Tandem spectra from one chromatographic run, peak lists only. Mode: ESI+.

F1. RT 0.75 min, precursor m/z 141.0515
ProductMz: 88.023 79.017 138.051 97.027 97.993 90.018 83.057 129.042 115.997 120.017 88.062 136.946
norm. int.: 1000 313 173 159 112 89 87 75 73 73 70 56

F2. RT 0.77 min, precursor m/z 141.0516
ProductMz: 88.022 97.028 115.998 79.019 110.064 90.019 97.990 94.068
norm. int.: 1000 418 127 120 117 110 110 97

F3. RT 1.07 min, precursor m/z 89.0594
ProductMz: 89.060 86.003
norm. int.: 1000 114

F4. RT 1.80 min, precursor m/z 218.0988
ProductMz: 170.070 161.064 122.041 113.036 207.056 152.058 189.047 195.059 161.014 104.030 179.027 110.979 177.054 175.055
norm. int.: 1000 763 655 566 254 180 171 144 140 131 110 78 78 70

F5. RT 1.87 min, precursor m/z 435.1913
ProductMz: 293.128 321.122 339.134 161.049 179.056 143.036 235.047 247.119 225.066 207.058 295.138 177.016 275.117 321.169
norm. int.: 1000 711 443 241 235 226 211 188 173 149 140 113 107 107

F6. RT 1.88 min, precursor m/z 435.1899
ProductMz: 339.131 293.128 321.121 179.057 161.051 303.111 275.116 207.049 255.082 84.958 305.117 246.077 189.043 135.054
norm. int.: 1000 907 623 612 287 284 220 205 183 172 153 131 127 123

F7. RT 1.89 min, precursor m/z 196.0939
ProductMz: 196.096 138.066 174.079 180.154 172.066 154.148 163.061 192.033 100.020 115.029 161.048 163.002 181.120 143.974
norm. int.: 1000 169 69 62 58 56 56 56 54 54 45 45 32 24

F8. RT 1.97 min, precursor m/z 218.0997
ProductMz: 122.041 207.055 113.035 161.066 170.069 110.974 171.035 128.985 97.064 189.047 146.998 161.044 115.080 152.055
norm. int.: 1000 907 820 566 320 308 284 260 231 207 192 183 171 156

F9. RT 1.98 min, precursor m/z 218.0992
ProductMz: 122.041 207.053 113.035 115.075 161.062 146.998 170.071 84.959 110.974 189.045 152.060 207.003 179.020 165.004
norm. int.: 1000 585 573 524 494 421 412 381 308 229 195 186 174 156

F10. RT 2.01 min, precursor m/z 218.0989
ProductMz: 207.052 161.071 189.042 170.070 122.040 146.995 161.047 153.014 113.035 87.080 115.074 207.011 152.054 128.984
norm. int.: 1000 444 424 420 412 321 313 300 255 198 185 161 152 148

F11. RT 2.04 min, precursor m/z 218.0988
ProductMz: 170.068 113.035 207.055 218.098 110.975 146.998 189.044 115.074 122.040 171.038 179.075 128.985 161.065 102.966
norm. int.: 1000 708 538 417 360 341 333 288 284 250 197 182 174 163

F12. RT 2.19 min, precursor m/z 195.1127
ProductMz: 195.114 136.101 177.105 152.107 135.112 121.076 149.103 182.999 128.983 135.092 177.073 81.034 137.104
norm. int.: 1000 125 125 90 84 81 78 73 64 64 55 52 41

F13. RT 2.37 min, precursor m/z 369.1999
ProductMz: 196.092 197.095 91.056 255.137 208.096 84.041 128.105 297.185 264.100 327.116 137.080 131.109 110.070 256.131
norm. int.: 1000 214 188 145 141 132 125 118 115 112 109 105 99 95

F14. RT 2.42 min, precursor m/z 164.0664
ProductMz: 164.067 155.060 103.053 115.045 138.041 110.058 155.143 145.005 119.045 137.057 162.030 154.068 156.187 156.060
norm. int.: 1000 183 49 45 38 35 35 31 27 27 27 24 22 21

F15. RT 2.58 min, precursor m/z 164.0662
ProductMz: 164.066 138.066 130.053 123.042 136.074 125.018 110.037 118.051
norm. int.: 1000 25 24 10 7 6 6 6

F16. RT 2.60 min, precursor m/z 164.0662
ProductMz: 164.066 138.068 110.037 123.044 84.079 124.053 132.069 155.085 102.042
norm. int.: 1000 17 14 12 9 9 9 7 6

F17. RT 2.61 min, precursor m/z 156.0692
ProductMz: 156.069 130.073 109.046 116.055 122.056 115.047 110.108 128.063 129.057 124.071
norm. int.: 1000 52 42 24 21 19 17 14 14 13

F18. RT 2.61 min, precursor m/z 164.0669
ProductMz: 164.067 136.075 118.048 80.049 142.037 107.088 137.054 137.086 115.053 147.099 142.126
norm. int.: 1000 155 97 77 75 72 72 66 64 50 47

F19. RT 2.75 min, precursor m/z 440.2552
ProductMz: 440.256 168.103 126.094 177.103 315.181 108.077 83.086 237.105 254.132 297.160 134.095 137.069 207.108 309.088
norm. int.: 1000 387 325 297 278 241 203 193 193 189 175 175 160 151

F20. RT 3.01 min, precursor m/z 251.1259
ProductMz: 251.125 120.081 191.160 120.050 190.089 181.113 235.131 99.042 125.083 156.109 196.077 162.842 164.073 103.056
norm. int.: 1000 211 70 68 66 63 59 57 52 50 50 48 45 43

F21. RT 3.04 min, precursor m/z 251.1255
ProductMz: 120.079 166.088 103.053 118.091 121.095 160.955 133.063 251.122 154.133 85.058 188.113 167.088
norm. int.: 1000 961 161 135 110 97 90 81 77 65 61 55

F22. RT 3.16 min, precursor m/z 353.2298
ProductMz: 353.229 305.123 351.213 287.115 351.181 147.122 306.137 245.101 141.099 144.107 166.132 97.028 150.089 166.062
norm. int.: 1000 309 267 124 121 117 98 94 91 91 88 81 81 81

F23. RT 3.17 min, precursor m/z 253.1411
ProductMz: 253.141 209.188 251.093 120.080 211.063
norm. int.: 1000 102 70 67 53

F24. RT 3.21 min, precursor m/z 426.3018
ProductMz: 426.300 166.063 119.086 225.132 408.288 229.126 383.201 392.192 84.076 167.070 178.073 217.125 256.086 256.224
norm. int.: 1000 134 131 121 115 105 105 105 102 96 96 96 96 96

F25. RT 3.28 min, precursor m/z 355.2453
ProductMz: 355.243 247.118 143.069 234.104 121.096 174.091 97.101 195.115 208.042 151.008 146.079 178.092 206.098 296.231
norm. int.: 1000 118 115 98 73 73 70 70 70 68 65 65 65 65

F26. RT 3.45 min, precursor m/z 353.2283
ProductMz: 353.229 207.055 286.183 322.110 219.056 298.023 131.047 244.011 193.121 297.106 99.988 162.080 189.129 336.200
norm. int.: 1000 98 85 75 72 72 70 67 65 62 59 57 54 52

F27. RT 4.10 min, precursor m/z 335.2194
ProductMz: 335.220 327.118 318.281 284.158 237.154 103.039 279.216 119.086 121.101 76.034 333.152 84.079 97.097 289.086
norm. int.: 1000 88 63 58 56 54 54 50 50 48 47 43 43 43

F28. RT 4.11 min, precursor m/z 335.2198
ProductMz: 335.218 259.103 232.165 267.162 333.203 250.158 299.228 240.144 243.132 209.131 300.129 282.225 163.113 287.156
norm. int.: 1000 73 60 60 53 52 50 48 46 41 39 37 36 36

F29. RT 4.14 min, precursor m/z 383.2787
ProductMz: 383.276 341.214 89.892 359.213 381.249 343.218 119.084 129.067 149.087 337.232 128.031 214.171 153.066 305.117
norm. int.: 1000 103 78 53 50 36 34 34 34 34 33 33 31 31

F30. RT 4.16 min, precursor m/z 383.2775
ProductMz: 383.277 341.212 381.258 359.212 123.079 349.201 363.291 255.210 177.168 209.077 321.258 373.148 341.163 135.107
norm. int.: 1000 131 78 49 41 36 30 24 24 23 21 20 20 19

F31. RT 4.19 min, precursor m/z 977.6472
ProductMz: 341.209 359.213 342.211 659.432 110.072 461.242 710.025 337.191 343.220 489.733 286.142 348.170 562.778 640.755
norm. int.: 1000 372 332 292 190 166 162 146 142 142 138 138 138 138

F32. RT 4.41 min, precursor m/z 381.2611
ProductMz: 381.264 379.248 197.126 258.231 369.754 81.000 339.222 92.059 298.697 178.028 163.150 366.321 189.157 273.082
norm. int.: 1000 133 123 105 105 93 93 89 89 86 83 83 80 77

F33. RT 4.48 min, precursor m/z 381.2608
ProductMz: 381.260 379.248 339.238 124.121 253.193 105.071 255.122 347.223 87.040 91.055 167.151 182.027 233.085 129.071
norm. int.: 1000 121 64 59 59 47 47 47 43 43 39 39 39 37

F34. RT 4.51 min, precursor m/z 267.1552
ProductMz: 172.058 219.061 255.160 229.138 246.131 227.204 95.085 236.143 247.252 203.144 223.119 255.098 152.978 149.009
norm. int.: 1000 864 841 750 728 705 682 637 637 614 591 568 500 477

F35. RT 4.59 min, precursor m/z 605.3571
ProductMz: 190.081 416.283 173.055 256.264 388.285 179.038 133.059 365.283 257.267 308.258 417.291 587.359 398.267 133.032
norm. int.: 1000 596 507 426 407 320 316 284 192 185 124 124 118 103

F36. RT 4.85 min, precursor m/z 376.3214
ProductMz: 376.323 359.300 151.074 163.075 149.058 131.047 137.057 374.301 145.067 360.297 161.098 150.059 159.083 339.261
norm. int.: 1000 134 119 99 97 59 43 42 33 26 25 21 20 20

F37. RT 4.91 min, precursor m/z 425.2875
ProductMz: 425.286 86.098 279.162 166.083 380.225 239.148 137.133 289.142 357.231 313.228 146.132 108.083 375.134 423.262
norm. int.: 1000 144 94 83 83 75 69 66 64 61 58 50 50 50

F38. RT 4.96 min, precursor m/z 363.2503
ProductMz: 363.251 361.237 297.255 303.202 301.220 270.932 137.123 305.243 325.103
norm. int.: 1000 156 76 73 70 65 54 46 43

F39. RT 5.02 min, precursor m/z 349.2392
ProductMz: 344.214 95.090 327.739 298.187 128.985 150.010 207.032 306.179 326.200 245.143 312.155 97.101 288.214 345.222
norm. int.: 1000 830 679 604 585 585 566 566 490 472 472 453 453 453

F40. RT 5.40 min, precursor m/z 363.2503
ProductMz: 363.252 224.135 188.024 359.212 175.045 278.141 147.117 207.022 233.229 269.101 273.036 223.137 358.234
norm. int.: 1000 139 101 84 82 76 65 65 60 60 52 44 44

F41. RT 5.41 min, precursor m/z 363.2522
ProductMz: 363.251 358.230 361.218 223.125 242.118 239.160 178.016 240.126 287.120 327.248 99.076 301.187 107.085 177.105
norm. int.: 1000 20 11 9 9 8 8 8 8 8 8 8 7 7

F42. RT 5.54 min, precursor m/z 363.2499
ProductMz: 363.251 176.983 205.002 361.247 361.324 118.063 106.049 118.003 138.041 341.251 163.129
norm. int.: 1000 85 82 77 61 58 56 50 50 50 40

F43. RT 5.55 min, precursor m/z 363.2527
ProductMz: 363.252 223.064 153.059 257.049 176.986 178.121 301.250 306.157 308.905
norm. int.: 1000 130 110 110 94 85 81 77 45

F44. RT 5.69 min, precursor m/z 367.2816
ProductMz: 367.278 365.262 347.281 219.076 229.143 352.362 123.041 180.072 245.098 245.224 355.208 357.216 351.212 288.143
norm. int.: 1000 580 90 75 70 70 68 47 47 47 45 45 40 38

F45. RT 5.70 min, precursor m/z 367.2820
ProductMz: 367.280 365.268 365.162 221.151 106.049 365.314 229.126 227.154 157.017 365.200 256.214 326.267 355.214 321.233
norm. int.: 1000 833 115 111 104 100 93 85 81 70 63 63 52 48

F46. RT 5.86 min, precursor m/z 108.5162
ProductMz: 87.003 96.009 95.010 103.947 87.122 86.002 97.012
norm. int.: 1000 383 135 86 83 70 67

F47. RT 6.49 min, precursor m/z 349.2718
ProductMz: 349.271 113.053 347.248 347.123 183.070 203.007 303.024 241.042 237.140
norm. int.: 1000 77 54 47 45 45 45 37 35

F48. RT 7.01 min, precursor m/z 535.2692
ProductMz: 535.272 419.221 447.219 405.201 436.256 406.211 435.255 404.200 433.240 389.179 421.237 507.275 461.228 373.141
norm. int.: 1000 237 186 156 136 129 129 113 112 109 109 107 98 91

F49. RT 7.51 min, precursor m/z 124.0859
ProductMz: 124.086 106.071
norm. int.: 1000 95

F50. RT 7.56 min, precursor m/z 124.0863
ProductMz: 124.087 124.034 123.090 123.983
norm. int.: 1000 137 61 51

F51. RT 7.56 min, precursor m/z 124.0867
ProductMz: 124.087 124.036 123.089
norm. int.: 1000 254 48

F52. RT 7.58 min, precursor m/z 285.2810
ProductMz: 285.280 85.101 103.075 187.169 153.130 181.109 185.162 182.158 247.228 193.195 269.299 281.901 139.110 177.164
norm. int.: 1000 360 194 190 171 166 142 133 128 123 123 118 114 109

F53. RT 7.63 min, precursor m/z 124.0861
ProductMz: 124.085 83.058
norm. int.: 1000 42

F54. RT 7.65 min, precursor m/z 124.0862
ProductMz: 124.087 116.971
norm. int.: 1000 50

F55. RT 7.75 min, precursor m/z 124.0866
ProductMz: 124.086 83.061
norm. int.: 1000 47

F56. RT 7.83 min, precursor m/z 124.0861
ProductMz: 124.088 123.047 123.960
norm. int.: 1000 79 45

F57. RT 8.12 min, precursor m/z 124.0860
ProductMz: 124.087 83.058
norm. int.: 1000 122

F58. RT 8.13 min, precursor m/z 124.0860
ProductMz: 124.087 123.090 124.032
norm. int.: 1000 199 176

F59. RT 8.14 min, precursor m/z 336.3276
ProductMz: 336.326 101.058 318.312 100.073 123.043 83.096 163.100 124.121 221.111 303.115 177.046 82.942 194.049 334.252
norm. int.: 1000 26 22 20 18 15 15 15 14 14 12 11 11 11

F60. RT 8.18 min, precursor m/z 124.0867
ProductMz: 124.088 124.036 123.964 124.120 123.094 123.058
norm. int.: 1000 224 80 53 41 40

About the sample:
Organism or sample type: Homo sapiens
MS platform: maXis
Sample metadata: method: reverse phase C18, ESI positive, maXis II; extract: methanol-water (1:1); clinical group: healthy; material: feces
Title: twin study
Tags: fecal, NAFLD, twins
